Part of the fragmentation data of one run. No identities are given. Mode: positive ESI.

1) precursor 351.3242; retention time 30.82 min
333.3340, 100 / 235.2000, 33 / 165.0775, 25 / 293.3432, 23 / 315.3493, 20 /
291.2265, 18 / 151.1272, 15 / 109.1015, 12 / 306.8709, 12 / 183.1696, 10 /
123.1298, 10 / 267.2511, 9 / 249.2473, 9 / 309.3858, 9 / 207.1929, 9 /
275.2786, 8 / 167.1330, 7 / 253.2193, 7 / 295.3094, 7 / 225.2596, 6 /
122.0033, 6 / 141.0114, 6 / 305.3673, 6 / 259.2219, 6 / 205.9596, 5 /
161.1399, 5 / 189.1191, 5 / 139.0603, 5 / 211.1549, 5 / 98.9763, 4 /
321.3611, 4 / 149.1972, 4 / 95.0132, 4 / 322.3427, 4 / 153.0467, 4 /
163.1536, 4

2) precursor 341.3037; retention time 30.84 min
228.1910, 100 / 323.3546, 65 / 170.1072, 61 / 285.3476, 57 / 155.1206, 30 /
95.1010, 19 / 153.1247, 17 / 97.0642, 14 / 257.1965, 14 / 111.1458, 12 /
324.7471, 12 / 187.1513, 11 / 123.0615, 11 / 154.1250, 11 / 112.0643, 11 /
109.0222, 10 / 85.0776, 10 / 281.2164, 10 / 137.1383, 9 / 313.2195, 8 /
183.1776, 8 / 193.1877, 7 / 209.1647, 7 / 151.0840, 6 / 125.1574, 6 /
129.0021, 6 / 263.2003, 5 / 295.2158, 5 / 253.2670, 5 / 96.0872, 5 /
211.2103, 4 / 277.1977, 4 / 99.0097, 4 / 266.2231, 4 / 269.2166, 3 /
181.1704, 3

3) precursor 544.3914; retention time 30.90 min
526.4352, 100 / 527.4231, 79 / 457.3509, 46 / 481.4133, 29 / 497.3925, 29 /
509.3904, 28 / 484.4558, 21 / 499.7800, 19 / 535.4896, 17 / 459.4198, 16 /
463.2491, 14 / 517.3684, 13 / 486.2979, 11 / 430.8349, 11 / 397.3565, 10 /
253.1096, 10 / 500.6538, 10 / 485.4999, 9 / 508.1746, 9 / 291.3564, 8 /
321.2701, 8 / 460.0289, 8 / 320.2774, 7 / 488.4067, 7 / 192.0999, 7 /
471.5201, 6 / 290.0937, 6 / 420.3391, 6 / 324.1447, 6 / 256.2767, 6 /
444.3458, 6 / 503.1869, 6 / 390.3974, 6 / 406.3546, 6 / 470.4423, 5 /
531.7692, 5

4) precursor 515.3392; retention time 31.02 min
459.4363, 100 / 497.3975, 58 / 498.3434, 16 / 441.3466, 15 / 430.3036, 12 /
457.2076, 10 / 455.3875, 9 / 454.6936, 7 / 473.3307, 7 / 195.1378, 7 /
507.1739, 6 / 403.3510, 4 / 488.9872, 4 / 479.4969, 4 / 398.3725, 4 /
483.3778, 4 / 452.4469, 4 / 426.2713, 3 / 427.4495, 3 / 379.2341, 3 /
474.4160, 3 / 470.6536, 3 / 392.3087, 3 / 337.1654, 3 / 308.2641, 3 /
370.9919, 3 / 471.3618, 3 / 329.2586, 2 / 399.3183, 2 / 245.1194, 2 /
229.0188, 2 / 375.2563, 2 / 355.1104, 2 / 431.2930, 2 / 376.4628, 2 /
281.0900, 2

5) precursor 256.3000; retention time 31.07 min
256.2974, 100 / 238.2785, 23 / 239.1761, 14 / 220.1748, 8 / 81.0346, 6 /
172.0956, 6 / 110.0863, 5 / 210.2658, 5 / 197.1726, 5 / 192.0735, 4 /
194.0580, 4 / 223.0037, 3 / 214.1325, 3 / 175.0801, 2 / 228.1959, 2 /
195.1810, 2 / 140.0157, 2 / 188.1464, 2 / 211.1483, 2 / 185.1517, 2 /
184.1891, 1 / 149.1774, 1 / 169.0266, 1 / 152.0348, 1 / 141.0348, 1 /
163.2096, 1

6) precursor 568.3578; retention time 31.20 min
523.3908, 100 / 551.5721, 38 / 550.7057, 12 / 505.5219, 12 / 512.3799, 6 /
482.7267, 6 / 549.6202, 6 / 559.9297, 5 / 507.6852, 4 / 524.5427, 4 /
508.5001, 4 / 510.5664, 3 / 483.8175, 3 / 217.9266, 3 / 480.4337, 3 /
544.4000, 2 / 426.2202, 2 / 521.7964, 2 / 537.6235, 2 / 509.5322, 2 /
533.5034, 2

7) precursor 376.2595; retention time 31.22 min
376.2593, 100 / 128.9533, 2 / 268.9529, 1 / 332.1835, 1 / 253.2145, 1 /
302.1846, 1 / 210.2030, 1 / 186.2411, 1 / 348.7068, 1 / 121.9769, 1 /
125.8674, 1 / 112.1311, 1

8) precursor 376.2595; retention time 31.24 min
358.3976, 100 / 359.4058, 54 / 290.9617, 29 / 331.7356, 20 / 292.0846, 15 /
320.3260, 12 / 316.1784, 11 / 321.3361, 11 / 332.3748, 9 / 85.1069, 8 /
227.2126, 7 / 278.2175, 6 / 222.2135, 6 / 250.2891, 6 / 254.2756, 5 /
364.3362, 5 / 294.2625, 5 / 145.1400, 5 / 289.2785, 5 / 210.2545, 4 /
189.0851, 4 / 347.4313, 4 / 124.0909, 3 / 209.1863, 3 / 164.0380, 3 /
290.0059, 3 / 129.0191, 3 / 293.3511, 3 / 186.0163, 3 / 138.0212, 3 /
302.3773, 3 / 201.0878, 3 / 112.9783, 3 / 248.1437, 3 / 205.2215, 3 /
234.2881, 3

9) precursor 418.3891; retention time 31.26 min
130.9831, 100 / 401.3205, 46 / 113.0245, 28 / 400.4895, 18 / 332.9035, 8 /
94.9901, 8 / 377.1075, 6 / 410.4711, 6 / 362.3408, 6 / 333.9014, 5 /
139.1265, 5 / 373.3894, 5 / 99.0780, 5 / 376.3288, 3 / 123.1312, 3 /
360.2789, 3 / 398.2687, 3 / 151.1082, 3 / 239.1762, 3 / 108.0066, 2 /
402.3876, 2 / 137.1410, 2 / 320.3500, 2 / 372.4574, 2 / 136.0205, 2 /
345.2003, 2

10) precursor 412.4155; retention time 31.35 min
301.1403, 100 / 412.4194, 68 / 189.0165, 31 / 188.8073, 15 / 326.9065, 13 /
394.3970, 13 / 251.2223, 13 / 90.0115, 13

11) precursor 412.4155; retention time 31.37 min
395.3700, 100 / 394.3371, 50 / 352.2873, 26 / 356.2584, 19 / 301.1732, 18 /
376.3796, 10 / 369.2568, 7 / 366.2200, 7 / 339.1274, 7 / 310.3488, 7 /
111.0565, 6 / 140.0408, 5 / 353.2086, 5 / 354.1969, 5 / 311.2664, 5 /
300.2338, 5 / 269.1970, 4 / 231.1234, 4 / 309.1555, 4 / 278.1783, 4 /
251.0715, 4 / 377.3077, 4 / 327.1810, 3 / 355.3135, 3 / 359.2707, 3 /
230.0927, 3 / 296.0682, 3 / 341.3036, 3 / 235.1100, 3 / 193.2028, 3 /
302.3449, 3 / 257.2886, 3 / 324.2081, 3 / 185.0338, 3 / 146.0000, 3 /
378.3940, 3

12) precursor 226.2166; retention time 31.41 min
208.1083, 100 / 166.0347, 94 / 167.1891, 59 / 72.0765, 57 / 209.0222, 39 /
100.0594, 38 / 194.1309, 31 / 193.2011, 27 / 141.0952, 22 / 169.0895, 19 /
155.1218, 14 / 180.0937, 13 / 184.1175, 12 / 123.0497, 11 / 190.1524, 10 /
181.1188, 8 / 121.0925, 8 / 210.0412, 7 / 154.1044, 7 / 150.1136, 6 /
121.9809, 6 / 95.0993, 5 / 181.8719, 5 / 136.9757, 5 / 110.9667, 4 /
124.0550, 4 / 71.0785, 4 / 143.0624, 4 / 199.0670, 4 / 136.0952, 4 /
113.9833, 3 / 113.1333, 2

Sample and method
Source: Homo sapiens
Acquired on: LTQ Orbitrap Velos
Sample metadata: method: lipidomics LC-MS/MS, positive mode, HSS T3, LTQ Orbitrap Velos; material: primary lung fibroblasts; treatment: mock infection (no virus); time: 0 h
Dataset: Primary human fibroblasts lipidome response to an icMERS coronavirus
